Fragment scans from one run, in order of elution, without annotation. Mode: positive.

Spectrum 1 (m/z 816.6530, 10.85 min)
184.0717 35
235.2425 12
249.1356 19
250.1096 20
262.2563 31
263.2029 15
265.2429 14
280.2629 22
281.2433 16
298.2694 14
299.2711 14
336.1555 12
341.1469 16
357.3584 12
398.3539 21
404.2178 13
409.3935 15
414.2864 14
450.2146 17
467.3727 12
519.4210 13
534.2595 33
534.9680 13
535.2614 61
536.2631 16
537.2696 12
600.5739 24
618.5850 35
620.5887 18
636.5941 100
637.5893 29
654.6207 15
655.6161 13
657.5421 21
813.5617 83
814.5673 81

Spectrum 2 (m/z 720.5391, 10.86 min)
234.1464 5
278.1366 8
324.1425 3
325.1438 4
384.1601 3
390.2737 6
392.2733 3
417.4128 3
436.2714 7
452.3022 6
496.2964 18
497.3004 3
548.4000 4
549.4022 4
565.4227 5
566.4157 4
567.4031 3
577.5137 6
579.3556 6
608.4154 71
609.4171 17
610.4177 5
660.5149 5
705.5076 6
717.6696 3
720.5410 100

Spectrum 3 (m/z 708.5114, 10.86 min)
270.2293 10
294.2126 7
295.2847 7
327.0803 7
332.2342 9
352.2088 8
365.2556 7
376.2463 8
431.4205 7
439.1958 12
446.2477 8
453.2137 9
520.3262 12
547.3996 7
548.3911 17
550.4099 7
565.3416 44
566.3453 15
573.4884 9
579.3563 32
580.3563 15
581.3518 15
586.4440 7
594.3945 12
595.3865 8
599.0106 8
611.4363 8
628.5056 7
661.3322 8
691.4819 100
692.4919 42
693.4879 36
705.5192 9
705.5723 8
706.5184 25
706.5790 8

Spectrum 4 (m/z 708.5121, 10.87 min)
187.1505 8
203.1373 7
214.0744 8
277.2109 9
288.2732 9
291.1918 7
296.1929 7
327.0736 16
362.0294 7
381.1908 7
397.3079 6
439.1992 13
443.2533 6
443.4476 6
452.2571 7
453.2239 18
454.2328 12
523.3844 7
539.4277 7
542.2467 6
563.4894 10
565.3408 66
565.5045 9
566.3563 13
579.3501 18
580.3646 17
591.3665 7
639.5607 8
688.5343 7
691.4862 100
692.4849 41
693.4852 22
694.5184 10
704.5863 8
705.4965 10
706.5352 19

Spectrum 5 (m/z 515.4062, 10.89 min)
240.1506 10
259.9692 7
267.9692 13
298.3079 8
433.9763 10
464.1490 13
476.9609 18
483.3803 100
484.3530 5
484.3866 9
505.0438 5
513.2456 11
513.3886 9
513.4966 8

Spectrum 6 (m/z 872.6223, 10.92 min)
199.1133 5
215.1408 5
216.1869 4
259.0881 3
261.2268 4
280.1132 3
298.1541 5
313.2692 4
323.1115 8
325.0100 7
325.1233 9
345.1635 4
355.0641 4
362.1678 5
363.1615 8
364.1760 4
365.1199 7
377.3026 5
380.1724 13
391.3181 4
404.2161 4
407.2117 7
428.7832 4
468.2839 5
507.3071 4
700.4891 5
718.9117 4
811.5848 4
812.5803 5
813.5912 4
833.6280 4
842.4838 4
869.7230 4
870.6119 12
870.7460 5
872.6185 100

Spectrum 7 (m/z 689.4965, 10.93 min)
170.1093 5
197.1186 5
205.1543 6
223.2011 6
239.0587 10
240.0539 6
241.0751 10
253.1112 5
263.2280 6
297.1161 6
327.0763 19
341.3152 6
346.3156 5
354.2833 6
355.2469 5
359.3385 5
397.3669 7
439.2047 20
453.2166 15
453.3471 6
454.2250 6
465.2470 7
490.3161 5
515.2085 6
565.3491 38
566.3507 6
575.5119 6
576.5117 7
577.3716 30
578.3774 20
579.3643 7
580.3398 6
590.4351 6
687.4549 5
687.5767 6
689.4928 100

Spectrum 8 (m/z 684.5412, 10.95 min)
193.0462 6
195.0651 11
221.0466 35
222.0463 6
239.0559 100
240.0631 5
257.0613 5
269.1351 4
295.1173 7
680.6038 4
681.6130 6

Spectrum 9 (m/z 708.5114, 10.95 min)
173.0958 11
214.1256 8
222.1199 12
233.1720 11
245.2374 9
292.2240 8
327.0829 13
340.3246 8
377.3197 15
397.3508 10
411.3897 8
439.2014 22
440.2082 11
453.2169 40
457.4069 9
504.3943 10
527.4585 9
545.5630 8
564.5117 8
565.3408 64
566.3441 24
575.0790 11
576.4125 9
579.3564 55
580.3666 8
611.4750 12
636.6361 8
670.6772 10
690.5793 8
691.4869 100
692.4880 67
693.4888 33
705.4937 26
705.5523 12
706.5361 22
706.6039 25

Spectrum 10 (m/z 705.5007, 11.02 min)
185.0092 10
196.1213 9
201.1644 12
213.1281 8
225.0464 8
284.3139 9
301.1099 8
310.3083 10
311.2869 9
321.1989 8
323.2368 11
327.0784 17
348.3388 8
355.0706 12
356.0628 8
361.0241 10
395.1449 9
400.2649 9
423.1700 8
436.2399 10
453.2157 57
453.3097 9
454.2201 19
481.2573 13
520.3762 8
556.5827 8
563.5085 18
564.5029 12
565.3399 25
579.3590 100
580.3586 33
594.4147 23
691.4853 76
692.4865 31
703.5253 46
705.5057 67

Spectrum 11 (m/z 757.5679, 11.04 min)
185.0936 4
211.1444 2
219.1680 3
228.1243 3
259.1675 3
282.2832 3
291.2642 3
323.1684 2
323.1990 3
347.1807 2
351.1451 4
351.2500 3
371.2561 3
410.3825 4
412.3923 2
431.2599 3
432.2291 4
456.3330 2
472.3275 2
515.2938 2
515.3781 3
539.4175 3
547.3656 2
561.3893 3
614.4727 2
645.4435 15
646.4460 5
712.9661 2
713.3872 4
714.4619 3
721.6085 3
741.5630 3
753.5618 2
755.6127 3
755.6888 2
757.5637 100

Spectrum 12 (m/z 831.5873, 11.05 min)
186.1308 2
187.1467 2
197.0809 7
263.1217 2
265.1566 2
271.1479 2
272.1998 2
279.0998 2
303.0208 2
313.2638 3
337.1379 2
347.0564 3
350.1447 2
359.0155 2
400.2318 3
407.1885 2
450.2698 2
454.3351 2
459.3562 3
475.2443 2
486.3312 2
499.3771 2
518.3390 2
521.3689 2
579.3498 2
597.3903 2
598.4894 2
705.4882 4
747.4153 2
783.6631 2
796.5734 2
827.6307 2
828.3964 3
828.6210 3
829.6115 5
831.5860 100

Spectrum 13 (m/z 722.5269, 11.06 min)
327.0762 5
328.0819 6
395.3814 6
411.3673 8
453.2192 19
454.2217 10
541.4268 4
579.3566 79
580.3616 36
581.3636 6
593.3744 4
593.4507 4
611.4833 4
703.4893 8
705.4990 100
706.5128 38
707.5117 15
708.5270 4
720.6053 12

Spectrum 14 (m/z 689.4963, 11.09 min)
201.0889 3
208.0372 2
223.0653 5
227.1331 4
240.0540 3
241.0695 12
255.1171 2
267.1635 2
297.1336 3
298.1544 3
301.2436 2
309.2140 2
327.0856 2
373.9213 3
407.3783 3
429.3719 2
455.2240 3
467.2461 3
475.2899 3
481.3223 2
503.3180 2
551.3184 2
565.3474 7
577.3727 29
578.3666 5
579.3835 5
623.5332 2
650.5103 2
664.6953 2
670.5577 2
674.5782 3
686.4972 3
687.5042 2
687.5417 2
687.5712 2
689.4956 100

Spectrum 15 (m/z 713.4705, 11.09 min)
195.1729 9
217.2257 8
264.1294 11
276.2026 15
279.2333 17
296.2639 9
340.3161 10
370.2481 15
376.2701 12
383.3000 9
395.3575 16
403.3885 11
421.3339 8
434.3100 10
437.3450 15
438.3414 8
443.3270 9
446.4056 10
454.2355 9
564.1391 9
573.4876 20
574.4907 12
581.4259 10
595.4772 12
600.4324 12
601.5136 14
605.5430 8
606.5224 12
614.4719 9
662.6393 8
678.6086 9
692.4767 18
693.4396 9
710.5498 10
711.6053 11
713.4703 100

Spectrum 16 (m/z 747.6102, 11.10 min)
182.0670 5
207.0920 4
208.0580 4
265.2732 4
279.2341 4
283.1120 4
305.0881 4
337.1534 5
337.2780 10
401.3142 4
413.1366 4
428.3932 4
478.3284 4
551.4962 6
579.3547 7
592.4431 4
606.4366 5
607.3706 4
608.4542 4
616.4255 4
623.3052 4
643.5086 4
679.5082 4
691.4769 4
692.4894 5
698.5510 4
701.6100 4
709.3686 8
709.4042 6
710.3978 5
732.6252 4
736.4920 4
744.7141 5
745.5353 7
745.6004 25
747.6081 100

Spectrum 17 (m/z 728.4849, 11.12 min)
175.1455 11
191.1880 7
192.0689 8
196.0645 12
209.1893 16
210.0770 11
213.1623 7
235.2025 6
242.0947 7
247.1741 6
250.1058 9
255.2283 6
262.1091 17
276.1224 8
300.1719 6
332.3199 8
369.3387 6
370.2120 7
398.2483 10
417.3624 8
435.3755 12
463.4412 9
465.3006 7
470.4831 8
473.2312 7
589.5048 12
641.5631 8
642.6094 6
690.5595 6
708.5771 6
709.4268 9
725.4878 11
725.6579 7
726.4778 14
726.5424 17
728.4839 100

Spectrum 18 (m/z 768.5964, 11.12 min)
177.1107 11
238.0715 18
243.2088 13
256.0835 12
261.1305 11
294.1530 11
299.0665 23
305.0869 13
322.1935 12
350.1943 38
368.2016 16
369.2184 11
375.3207 11
396.2712 14
405.1201 12
415.0473 15
416.0400 16
419.0126 13
424.2661 100
425.2785 47
453.3422 13
480.3327 80
481.3422 11
499.3564 14
554.3865 13
572.4213 12
573.4830 12
580.3572 26
609.4499 11
705.5051 14
727.4836 24
728.4822 12
765.5918 17
765.6443 13
766.5460 11
766.6047 14

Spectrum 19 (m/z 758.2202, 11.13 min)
221.0850 13
225.0413 13
227.0231 4
239.0944 35
281.0510 30
282.0487 9
283.0469 5
285.0107 7
299.0607 100
300.0651 20
301.0585 7
326.9698 5
341.0178 30
342.0181 6
344.9766 6
345.9776 4
355.0689 30
356.0725 13
357.0706 7
359.0266 53
360.0296 17
361.0265 12
400.9899 5
415.0353 39
416.0347 21
417.0376 11
429.0900 23
430.0922 10
433.0471 5
476.0046 5
503.1074 6

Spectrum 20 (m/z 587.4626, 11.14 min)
215.1351 6
222.1833 10
229.1711 5
245.1499 21
252.2672 4
274.1475 3
274.1887 5
279.2176 5
282.2845 6
284.2897 10
285.3023 6
308.0012 5
312.1601 4
317.1662 4
318.2965 3
330.8618 3
331.2269 55
331.2630 8
359.3609 5
377.0566 4
384.3260 4
411.3587 5
471.3799 5
494.4574 7
495.1647 3
530.3821 4
540.4261 9
546.3970 3
548.8898 3
553.3296 3
577.2890 6
584.4595 6
584.5024 6
585.4459 3
587.4618 100

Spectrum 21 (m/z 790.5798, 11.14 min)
197.0805 11
207.0632 10
211.1418 11
217.1017 10
271.2549 12
282.1019 12
283.2393 11
297.0964 22
311.1982 9
313.0936 11
323.1559 10
351.2141 10
377.2209 9
377.3201 10
381.2543 19
390.1027 11
425.1611 12
425.3353 9
497.3295 9
565.3110 10
575.5022 17
589.4963 15
622.5096 10
634.4558 14
677.4232 18
678.4516 9
717.5691 10
719.5397 10
737.5576 11
738.5256 15
759.5054 10
759.5568 14
761.5468 9
786.5740 34
788.5844 32
790.5861 100

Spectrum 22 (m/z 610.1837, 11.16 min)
221.0841 12
225.0452 10
239.0948 33
240.0974 9
266.9988 13
268.0005 6
268.9829 8
281.0510 16
285.0090 40
286.0110 11
287.0080 11
299.0609 51
300.0626 14
301.0587 8
303.0203 11
326.9638 7
339.0396 4
344.9733 9
355.0699 100
356.0685 38
357.0685 13
358.0656 6
359.0216 5
373.0820 7
400.9841 11
401.9859 8
402.9771 6
415.0329 7
418.9940 25
419.9922 7
420.9930 9

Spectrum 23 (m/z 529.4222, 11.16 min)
497.3959 100
498.3981 30
529.4220 100

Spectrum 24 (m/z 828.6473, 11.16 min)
173.1343 12
182.0547 11
195.1021 12
197.0811 100
197.1420 13
198.0900 16
203.0906 13
206.1932 15
217.0827 14
227.0699 12
231.1051 19
237.1081 11
245.1263 18
246.2375 14
247.2383 12
259.0908 14
301.2044 19
309.2815 11
320.1864 12
336.1520 11
351.1846 12
361.1968 11
395.2318 12
413.2249 12
415.2457 11
453.2174 13
544.3821 18
576.4319 13
579.3591 32
641.4974 12
650.6119 34
751.6031 11
767.5518 15
807.3293 13
810.6146 14
825.5889 12

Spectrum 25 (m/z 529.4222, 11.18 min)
497.3960 96
498.4001 35
499.4038 6
529.4219 100

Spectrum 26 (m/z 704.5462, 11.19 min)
190.1199 11
191.1307 11
226.1246 13
239.2455 8
245.1190 24
259.1559 7
263.1216 8
286.1449 81
287.1581 7
297.2052 8
304.1527 73
305.1567 12
322.1669 58
323.1713 8
327.0818 15
350.1596 38
351.1631 11
359.0241 11
359.0733 8
375.1604 7
388.2836 7
434.2889 44
435.2942 27
453.2127 29
454.2288 10
462.2851 52
463.2810 17
480.3012 11
546.4180 12
565.3491 7
579.3570 100
580.3614 36
592.4265 7
594.3793 8
645.4990 7
704.5394 38

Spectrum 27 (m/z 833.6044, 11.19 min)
185.1340 2
580.3677 3
831.5909 53
833.6072 100

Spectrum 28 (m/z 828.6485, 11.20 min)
174.1341 8
182.0990 12
188.1493 9
189.1665 8
191.0728 10
191.1444 9
197.0791 100
213.2335 12
215.1745 8
217.0855 8
221.2247 10
224.1048 8
229.1886 9
231.1034 19
231.2170 12
232.1044 8
235.1117 8
237.1290 9
239.1807 7
251.1807 8
263.1257 17
269.2262 7
285.0714 10
323.2273 10
333.1500 8
337.2202 12
339.1850 10
341.2078 12
341.2667 8
453.3618 9
461.3988 8
513.3369 7
597.4756 8
668.6246 8
715.5691 8
826.5958 10

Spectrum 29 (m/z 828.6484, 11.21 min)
177.1307 7
189.1667 8
191.1850 10
195.0625 9
197.0827 100
198.0821 14
199.1520 8
209.0794 5
210.0761 8
217.0856 14
219.1053 6
220.1014 5
221.1149 7
223.0955 10
224.0908 7
226.0974 6
231.1217 7
232.1013 7
237.1094 8
250.1696 5
257.2462 6
272.2329 6
273.1587 6
297.0023 5
298.2774 6
315.1501 7
316.1672 6
341.2275 7
385.2615 7
503.3384 5
550.4837 6
650.6278 5
701.4992 6
705.4903 9
710.4937 5
809.9740 6

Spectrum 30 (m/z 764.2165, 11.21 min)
223.0783 15
225.0408 31
226.0445 16
227.0388 14
239.0965 29
240.0936 16
241.0927 32
281.0512 35
282.0532 33
283.0515 16
284.0479 15
299.0607 75
300.0617 46
301.0595 100
302.0588 31
341.0187 17
343.0134 29
345.9778 12
346.9723 18
355.0675 25
356.0718 19
357.0677 28
359.0277 35
360.0318 44
361.0250 69
362.0265 27
415.0375 17
416.0366 20
417.0349 58
418.0336 30
431.0888 15
432.0820 17
505.1027 12
579.3636 15
705.5051 21
706.5027 14

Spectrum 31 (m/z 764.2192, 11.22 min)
225.0455 31
226.0443 14
227.0401 21
239.0956 30
241.0900 21
281.0526 35
282.0517 19
283.0458 13
295.0980 12
299.0602 100
300.0646 58
301.0588 89
302.0608 26
341.0161 17
342.0185 18
343.0146 32
344.0148 12
355.0714 16
356.0705 14
357.0669 31
358.0638 19
359.0281 51
360.0255 38
361.0272 53
362.0232 16
363.0214 17
415.0338 18
416.0363 22
417.0326 35
418.0304 33
431.0832 24
432.0839 16
505.1105 14
579.3619 26
705.4979 39
706.5039 17

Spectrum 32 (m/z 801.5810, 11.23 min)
184.0734 9
215.1066 10
218.1922 9
243.0609 12
245.2237 8
256.0606 8
262.2573 22
263.2527 20
265.2522 9
267.0012 11
269.1824 12
278.0556 7
278.1745 8
281.0590 7
285.2015 8
297.2608 10
307.1312 11
308.1183 11
325.1597 8
337.2926 9
353.1236 7
416.0395 8
418.0378 7
429.0945 7
536.9445 7
545.4046 7
571.3248 7
601.6003 10
603.5342 16
603.5884 7
619.4532 7
705.5096 8
706.5063 9
754.5807 8
797.5942 13
801.5830 100

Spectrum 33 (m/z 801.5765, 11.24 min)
184.0730 6
203.1915 6
219.1102 7
235.2416 8
243.0664 5
251.0857 6
262.2519 5
281.1871 9
374.1697 7
379.2147 5
382.3528 7
390.3325 9
419.3089 5
437.3143 7
453.2964 8
461.3625 5
509.2682 5
601.5750 6
602.5799 7
604.5724 7
618.5918 7
621.4591 7
669.4152 6
680.4548 6
680.4796 9
686.4482 7
704.5838 6
704.6100 6
726.4684 5
743.5540 6
779.5660 5
781.5025 6
781.6165 6
798.5984 12
799.5493 9
801.5817 100

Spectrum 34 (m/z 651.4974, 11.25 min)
193.0840 10
223.0891 13
241.1381 15
244.1765 25
247.1507 10
273.0904 8
274.1552 8
283.2550 12
301.0595 15
307.7468 8
343.2212 11
347.1761 17
369.2766 7
373.2769 19
395.3620 17
405.1141 9
433.3438 19
434.3576 11
443.9868 14
481.2514 19
493.2478 9
511.0036 12
515.4824 7
521.4229 13
528.3672 10
537.3482 10
561.3588 5
602.6273 15
631.4922 9
635.2424 11
648.6517 31
649.3885 16
649.4333 11
649.5048 26
649.8098 12
651.4966 100

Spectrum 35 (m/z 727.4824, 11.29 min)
200.1187 1
208.1205 1
217.1941 1
235.0956 1
262.1511 1
267.1794 1
319.2235 1
320.2248 1
328.0717 1
377.3087 1
383.3327 1
412.3789 1
431.2940 2
432.2932 1
433.3137 1
454.2236 2
505.0283 1
580.3554 2
581.3669 2
582.3589 1
582.3939 1
589.5168 1
661.5457 1
662.5958 1
674.5958 1
680.4667 1
695.5512 1
696.5262 1
699.5427 1
706.4971 3
707.5091 6
708.5046 1
725.4608 1
725.4917 1
725.5490 1
727.4815 100

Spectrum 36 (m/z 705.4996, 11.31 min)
223.0582 7
240.2381 5
274.9904 6
281.1384 4
283.0476 5
286.1445 17
303.2853 5
304.1473 7
305.1553 5
322.1601 7
327.0743 18
328.0799 5
350.1578 21
351.1556 8
359.0294 5
377.1922 5
417.2855 5
434.2936 12
450.2963 4
453.2203 74
454.2237 28
455.2280 5
462.2942 7
468.3335 5
563.5148 6
565.3365 6
577.3373 5
579.3588 100
580.3676 64
593.3979 4
594.3789 4
702.5480 5
703.5391 6
703.6505 4
705.5059 82

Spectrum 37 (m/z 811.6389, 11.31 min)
182.0805 21
184.1224 20
193.0551 11
197.0846 11
201.1757 12
210.0766 100
211.0827 23
212.1303 15
217.1925 12
235.0611 18
259.2474 14
261.9894 12
263.0884 12
279.1667 11
284.2449 11
285.1637 12
289.2286 12
302.1476 13
328.3072 13
331.1557 13
333.0398 13
337.2673 11
359.1917 11
379.2465 11
403.2201 11
416.2720 12
427.3254 12
471.3261 13
535.2744 15
575.4974 13
603.4027 15
605.5419 13
808.5992 28
809.6102 25
809.6556 16
811.6313 13

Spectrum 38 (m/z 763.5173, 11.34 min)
185.0774 13
279.0760 23
279.0987 10
282.0503 11
287.2382 12
299.0615 54
305.0920 12
329.9677 12
357.0587 21
359.0262 15
360.0263 21
361.0214 20
368.2725 13
373.0734 11
378.1989 13
407.3532 12
453.2061 18
579.3576 63
580.3793 15
594.9847 14
607.3965 21
621.4097 25
663.3187 11
664.3192 21
666.3026 11
679.4944 11
691.6865 12
697.3075 13
705.4993 100
706.5023 52
707.5071 14
727.5056 12
732.5172 10
732.7352 11
747.5900 11
761.5610 17

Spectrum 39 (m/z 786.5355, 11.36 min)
167.9951 18
229.1080 8
294.2768 13
321.2178 7
337.2852 15
341.0717 10
377.3204 9
406.1874 9
421.3463 9
439.1945 12
495.2711 14
496.2842 13
497.2742 14
545.3693 11
551.3278 100
552.3328 56
553.3329 10
605.8155 8
607.3936 70
608.2716 10
608.3914 13
608.4591 9
609.4077 13
609.6865 14
643.4931 9
663.4531 19
664.4490 12
723.3757 13
727.4915 14
728.4783 14
752.5156 19
752.5722 10
765.6780 8
783.5670 14
784.5491 8
784.5793 8

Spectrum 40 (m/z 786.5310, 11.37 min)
328.0916 13
329.1864 9
359.2774 12
373.1861 16
377.3144 9
397.1823 7
439.2015 6
440.1981 13
495.2603 47
496.2623 14
496.6026 5
497.2587 9
531.3666 6
551.3228 100
552.3228 78
553.3454 19
575.4937 12
607.3917 86
608.3896 40
609.4071 32
663.4407 31
664.3097 10
664.4767 11
665.3282 9
665.4873 11
666.3251 18
727.4910 6
728.4907 7
749.6099 9
756.5620 5
767.3797 9
777.3965 7

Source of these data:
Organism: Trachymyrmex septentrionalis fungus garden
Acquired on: maXis
Run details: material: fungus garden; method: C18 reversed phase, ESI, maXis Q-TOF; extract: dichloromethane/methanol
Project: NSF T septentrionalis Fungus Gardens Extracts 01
